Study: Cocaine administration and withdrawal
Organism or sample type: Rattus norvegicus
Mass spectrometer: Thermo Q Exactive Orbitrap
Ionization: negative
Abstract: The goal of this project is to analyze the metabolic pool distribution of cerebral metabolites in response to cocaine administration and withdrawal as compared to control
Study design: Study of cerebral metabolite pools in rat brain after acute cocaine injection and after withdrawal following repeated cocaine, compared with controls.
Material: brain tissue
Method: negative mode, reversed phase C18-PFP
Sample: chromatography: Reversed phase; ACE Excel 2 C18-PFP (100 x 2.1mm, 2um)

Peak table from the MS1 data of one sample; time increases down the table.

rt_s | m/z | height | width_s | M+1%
90 | 118.0 | 8.7e3 | 2 | -
90 | 221.2 | 3.8e4 | 2 | -
90 | 687.1 | 1.1e4 | 4 | -
90 | 465.2 | 9.9e3 | 2 | 30
90 | 540.9 | 8.2e3 | 3 | 47
90 | 886.7 | 7.2e3 | 3 | -
91 | 256.2 | 9.0e3 | 2 | -
91 | 167.1 | 3.4e4 | 3 | 21
91 | 324.2 | 2.9e4 | 2 | 28
91 | 350.1 | 2.3e4 | 5 | -
91 | 219.1 | 1.5e4 | 2 | -
91 | 289.1 | 1.2e4 | 4 | -
92 | 688.3 | 1.8e4 | 2 | -
92 | 689.1 | 1.6e4 | 3 | 50
92 | 301.1 | 1.2e4 | 2 | -
92 | 475.2 | 1.2e4 | 2 | -
92 | 419.2 | 8.6e3 | 2 | -
92 | 700.2 | 7.8e3 | 3 | -
92 | 206.0 | 2.9e4 | 2 | -
92 | 302.1 | 1.9e4 | 2 | -
92 | 622.0 | 1.8e4 | 4 | -
92 | 229.1 | 1.1e4 | 2 | -
92 | 389.1 | 1.0e4 | 3 | -
92 | 460.3 | 8.2e3 | 2 | -
92 | 573.3 | 8.1e3 | 2 | -
92 | 239.1 | 7.1e3 | 2 | -
93 | 274.1 | 2.9e4 | 2 | -
93 | 257.1 | 2.9e4 | 2 | 29
93 | 680.0 | 2.4e4 | 2 | -
93 | 259.1 | 2.2e4 | 2 | 16
93 | 476.1 | 2.0e4 | 4 | -
93 | 612.2 | 1.3e4 | 2 | -
93 | 665.1 | 9.2e3 | 3 | 39
93 | 567.2 | 3.5e4 | 2 | 27
93 | 305.2 | 1.2e4 | 2 | 26
93 | 503.1 | 1.2e4 | 2 | -
93 | 627.1 | 8.5e3 | 1 | -
93 | 974.0 | 7.4e3 | 2 | 36
94 | 444.2 | 2.2e4 | 2 | -
94 | 681.1 | 1.8e4 | 2 | 37
94 | 279.0 | 1.6e4 | 2 | 10
94 | 836.2 | 1.5e4 | 2 | -
94 | 736.2 | 9.9e3 | 2 | -
94 | 712.2 | 9.7e3 | 4 | -
94 | 719.2 | 9.0e3 | 2 | 43
94 | 638.3 | 7.3e3 | 2 | 33
94 | 551.0 | 2.8e4 | 2 | 30
94 | 330.2 | 1.5e4 | 2 | 28
94 | 810.5 | 1.5e4 | 3 | -
94 | 743.8 | 1.4e4 | 2 | 36
94 | 865.8 | 1.0e4 | 2 | 55
94 | 288.2 | 9.4e3 | 2 | -
94 | 251.1 | 8.0e3 | 2 | -
94 | 411.0 | 6.9e3 | 3 | -
95 | 858.9 | 3.1e4 | 2 | 38
95 | 591.2 | 3.0e4 | 3 | 30
95 | 420.1 | 3.0e4 | 2 | 22
95 | 393.1 | 1.5e4 | 2 | -
95 | 264.1 | 7.8e3 | 3 | -
96 | 761.1 | 3.2e4 | 1 | -
96 | 372.1 | 3.2e4 | 2 | 22
96 | 663.9 | 1.7e4 | 3 | 34
96 | 885.1 | 1.7e4 | 4 | -
96 | 656.0 | 1.1e4 | 3 | -
96 | 610.0 | 8.2e3 | 3 | 55
96 | 378.2 | 8.1e3 | 2 | -
96 | 369.1 | 2.0e4 | 2 | -
96 | 753.1 | 1.4e4 | 2 | -
96 | 232.2 | 7.3e3 | 2 | -
97 | 694.9 | 4.1e4 | 2 | 33
97 | 204.0 | 2.6e4 | 2 | -
97 | 435.1 | 2.3e4 | 3 | -
97 | 243.1 | 1.6e4 | 2 | -
97 | 945.9 | 1.4e4 | 3 | 39
97 | 825.1 | 1.2e4 | 3 | 74
97 | 663.0 | 9.6e3 | 3 | -
97 | 977.1 | 8.2e3 | 2 | -
97 | 833.1 | 3.1e4 | 2 | -
97 | 768.9 | 2.0e4 | 1 | 37
97 | 978.8 | 1.7e4 | 3 | 33
97 | 170.0 | 1.1e4 | 2 | -
97 | 453.2 | 1.0e4 | 3 | -
97 | 288.1 | 8.1e3 | 2 | -
97 | 205.1 | 6.9e3 | 3 | -
98 | 316.1 | 2.1e4 | 2 | -
98 | 330.1 | 1.3e4 | 2 | -
98 | 882.0 | 1.0e4 | 2 | 64
98 | 895.9 | 9.9e3 | 2 | 52
98 | 326.1 | 9.1e3 | 3 | -
98 | 315.2 | 7.3e3 | 2 | -
98 | 383.2 | 2.3e4 | 2 | 30
98 | 327.2 | 1.2e4 | 2 | -
98 | 364.1 | 9.9e3 | 2 | -
98 | 228.1 | 7.9e3 | 1 | -
99 | 393.1 | 1.4e4 | 2 | -
99 | 256.2 | 1.2e4 | 2 | -
99 | 341.1 | 9.6e3 | 2 | 36
99 | 419.1 | 1.6e4 | 2 | -
99 | 245.1 | 1.3e4 | 2 | -
99 | 162.0 | 1.2e4 | 3 | -
99 | 677.3 | 1.2e4 | 2 | 66
99 | 445.2 | 7.1e3 | 2 | -
99 | 542.3 | 1.7e4 | 2 | -
99 | 590.1 | 1.5e4 | 2 | -
99 | 291.2 | 1.0e4 | 2 | -
99 | 386.2 | 7.4e3 | 2 | -
100 | 316.1 | 2.6e4 | 2 | 31
100 | 274.2 | 1.8e4 | 2 | -
100 | 650.2 | 1.3e4 | 2 | 41
100 | 300.2 | 6.8e3 | 4 | -
101 | 488.1 | 2.9e4 | 4 | 30
101 | 164.0 | 2.4e4 | 2 | -
101 | 192.1 | 2.0e4 | 2 | 21
101 | 464.1 | 1.4e4 | 2 | 25
101 | 933.4 | 1.1e4 | 1 | 46
101 | 407.2 | 7.4e3 | 2 | 39
101 | 500.1 | 1.2e4 | 1 | 41
101 | 137.0 | 1.1e4 | 4 | -
101 | 325.1 | 8.8e3 | 5 | -
101 | 175.1 | 8.3e3 | 4 | -
101 | 745.2 | 7.1e3 | 2 | 33
101 | 418.2 | 6.9e3 | 2 | -
102 | 266.1 | 2.3e4 | 2 | -
102 | 475.2 | 2.1e4 | 2 | 23
102 | 350.2 | 1.1e4 | 1 | -
102 | 232.1 | 8.0e3 | 2 | -
102 | 269.1 | 7.5e3 | 2 | -
102 | 250.1 | 4.0e4 | 2 | -
102 | 259.1 | 3.1e4 | 2 | 11
102 | 227.1 | 2.2e4 | 2 | -
102 | 635.2 | 1.6e4 | 2 | 31
102 | 129.0 | 7.5e3 | 4 | -
103 | 371.2 | 3.8e4 | 2 | 22
103 | 160.0 | 3.6e4 | 2 | -
103 | 314.0 | 3.4e4 | 2 | -
103 | 161.1 | 8.1e3 | 3 | -
103 | 394.4 | 7.0e3 | 3 | -
103 | 229.2 | 1.4e4 | 2 | -
103 | 467.2 | 7.3e3 | 2 | -
103 | 738.9 | 7.1e3 | 3 | -
104 | 331.1 | 2.9e4 | 2 | 21
104 | 194.2 | 2.9e4 | 2 | 17
104 | 244.1 | 1.6e4 | 2 | -
104 | 477.0 | 1.2e4 | 3 | 50
104 | 274.1 | 1.0e4 | 2 | -
104 | 263.1 | 8.7e3 | 2 | -
104 | 496.1 | 7.7e3 | 3 | -
104 | 281.1 | 1.6e4 | 2 | -
104 | 257.1 | 1.5e4 | 2 | -
104 | 499.2 | 1.4e4 | 2 | -
104 | 125.0 | 1.0e4 | 2 | -
104 | 447.2 | 8.8e3 | 3 | 46
104 | 496.9 | 8.1e3 | 2 | 52
105 | 258.2 | 4.2e4 | 2 | -
105 | 400.2 | 4.1e4 | 2 | 33
105 | 288.1 | 3.2e4 | 2 | 17
105 | 410.1 | 2.7e4 | 2 | 15
105 | 692.1 | 1.8e4 | 4 | 49
105 | 251.2 | 1.0e4 | 2 | -
105 | 336.0 | 9.1e3 | 2 | 32
106 | 362.2 | 4.0e4 | 2 | 24
106 | 383.2 | 2.8e4 | 2 | 35
106 | 256.2 | 2.6e4 | 3 | -
106 | 469.3 | 1.3e4 | 2 | 34
106 | 759.2 | 1.0e4 | 4 | -
106 | 396.1 | 1.5e4 | 2 | -
106 | 160.1 | 1.3e4 | 2 | -
106 | 696.0 | 8.0e3 | 3 | 51
107 | 535.0 | 3.7e4 | 1 | 35
107 | 208.1 | 2.4e4 | 3 | 15
107 | 547.0 | 1.5e4 | 3 | 52
107 | 370.2 | 2.7e4 | 3 | 22
107 | 541.9 | 1.7e4 | 2 | 36
107 | 365.1 | 1.3e4 | 3 | -
107 | 694.1 | 1.3e4 | 3 | 39
107 | 557.2 | 1.1e4 | 2 | 47
107 | 620.2 | 9.7e3 | 2 | 28
107 | 544.0 | 8.8e3 | 2 | -
107 | 148.1 | 7.0e3 | 2 | -
107 | 313.1 | 3.6e4 | 2 | -
107 | 352.1 | 9.7e3 | 2 | -
108 | 560.0 | 1.1e4 | 2 | 57
108 | 200.1 | 2.6e4 | 2 | -
108 | 458.2 | 8.9e3 | 2 | -
108 | 604.0 | 7.6e3 | 2 | 51
108 | 684.2 | 6.8e3 | 2 | -
109 | 899.9 | 4.2e4 | 2 | 52
109 | 130.1 | 3.2e4 | 2 | 12
109 | 390.1 | 1.6e4 | 2 | 22
109 | 190.1 | 1.4e4 | 3 | 20
109 | 593.3 | 1.3e4 | 2 | 26
109 | 550.6 | 9.9e3 | 2 | -
109 | 916.2 | 9.2e3 | 2 | -
109 | 977.0 | 8.9e3 | 2 | 26
109 | 366.2 | 8.4e3 | 2 | -
109 | 101.1 | 7.1e3 | 3 | -
109 | 638.3 | 6.8e3 | 4 | 34
109 | 228.1 | 6.7e3 | 3 | -
109 | 607.2 | 3.1e4 | 2 | 32
109 | 281.2 | 2.5e4 | 2 | 22
